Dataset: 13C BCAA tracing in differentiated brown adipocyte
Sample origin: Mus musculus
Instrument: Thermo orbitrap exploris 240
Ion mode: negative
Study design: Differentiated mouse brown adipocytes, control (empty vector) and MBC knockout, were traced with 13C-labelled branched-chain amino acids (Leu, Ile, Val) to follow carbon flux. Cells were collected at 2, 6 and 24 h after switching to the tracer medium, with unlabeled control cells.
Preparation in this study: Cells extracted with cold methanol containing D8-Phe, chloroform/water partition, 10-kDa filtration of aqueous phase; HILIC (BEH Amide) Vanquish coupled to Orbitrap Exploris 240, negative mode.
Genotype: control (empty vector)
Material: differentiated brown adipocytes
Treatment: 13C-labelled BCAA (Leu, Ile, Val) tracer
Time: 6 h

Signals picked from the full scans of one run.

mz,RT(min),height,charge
202.089,5.14,3.5e5,-
316.081,5.14,2.3e5,-
319.055,5.14,2.0e5,-
406.152,5.14,1.3e5,-
379.172,5.14,1.3e5,-
538.157,5.14,1.1e5,-
517.155,5.14,9.7e4,-
316.072,5.14,7.8e4,-
495.173,5.14,7.4e4,-
480.166,5.14,7.4e4,-
617.186,5.14,7.1e4,-
300.107,5.15,1.1e6,1
202.084,5.15,1.1e6,1
202.072,5.15,9.6e5,-
332.097,5.15,7.0e5,-
203.074,5.15,5.5e5,-
444.204,5.15,4.4e5,-
202.070,5.15,3.9e5,-
376.092,5.15,3.1e5,1
203.086,5.15,3.0e5,-
475.170,5.15,2.2e5,-
281.107,5.15,1.8e5,-
700.290,5.15,1.6e5,-
535.182,5.15,1.6e5,-
544.174,5.15,1.4e5,-
541.199,5.15,1.3e5,-
522.180,5.15,1.3e5,-
694.271,5.15,1.2e5,-
363.140,5.15,1.1e5,-
306.131,5.15,1.1e5,-
221.111,5.15,1.0e5,-
201.071,5.15,9.8e4,-
126.905,5.15,9.1e4,-
86.000,5.15,9.0e4,-
156.912,5.15,8.8e4,-
549.174,5.15,8.7e4,-
360.115,5.15,8.6e4,-
382.097,5.15,7.3e4,-
75.009,5.17,3.9e5,-
428.177,5.17,2.2e5,-
382.109,5.17,2.1e5,-
194.046,5.17,1.2e5,-
458.096,5.17,9.4e4,-
272.062,5.18,6.0e5,-
299.006,5.18,1.6e5,-
182.989,5.18,9.7e4,-
172.122,5.20,3.3e5,-
245.043,5.20,2.1e5,-
202.027,5.20,1.6e5,-
205.072,5.20,7.0e4,-
298.030,5.21,1.1e5,-
220.108,5.22,1.0e6,1
218.097,5.22,1.0e6,-
218.098,5.22,9.2e5,-
88.040,5.22,8.5e5,-
218.110,5.22,6.7e5,-
276.062,5.22,5.7e5,-
219.101,5.22,4.7e5,-
444.204,5.22,4.2e5,-
218.094,5.22,4.1e5,-
321.081,5.22,3.9e5,-
220.110,5.22,3.8e5,-
244.100,5.22,2.9e5,-
385.072,5.22,2.7e5,-
146.082,5.22,2.3e5,-
278.059,5.22,2.1e5,-
218.092,5.22,2.0e5,-
282.097,5.22,1.9e5,-
364.124,5.22,1.6e5,-
333.100,5.22,8.7e4,-
384.076,5.22,8.4e4,-
202.977,5.22,7.5e4,-
155.002,5.24,7.4e5,-
160.062,5.24,5.9e5,1
187.042,5.24,5.5e5,-
182.032,5.24,4.2e5,-
125.900,5.24,2.3e5,-
132.868,5.24,1.8e5,-
372.177,5.24,1.7e5,-
138.112,5.24,1.4e5,-
134.865,5.24,1.3e5,-
186.046,5.24,1.3e5,-
134.101,5.24,1.1e5,-
153.067,5.24,9.7e4,-
134.092,5.24,9.2e4,-
363.127,5.24,7.6e4,-
294.097,5.25,5.5e5,-
216.088,5.25,5.2e5,-
278.119,5.25,3.8e5,1
299.229,5.25,3.3e5,-
136.111,5.25,2.9e5,-
232.095,5.25,2.3e5,-
295.204,5.25,2.0e5,-
293.176,5.25,1.7e5,-
234.084,5.25,1.5e5,-
228.084,5.25,1.5e5,-
355.212,5.25,1.3e5,-
125.899,5.25,1.3e5,-
371.190,5.25,1.3e5,-
242.078,5.25,1.2e5,-
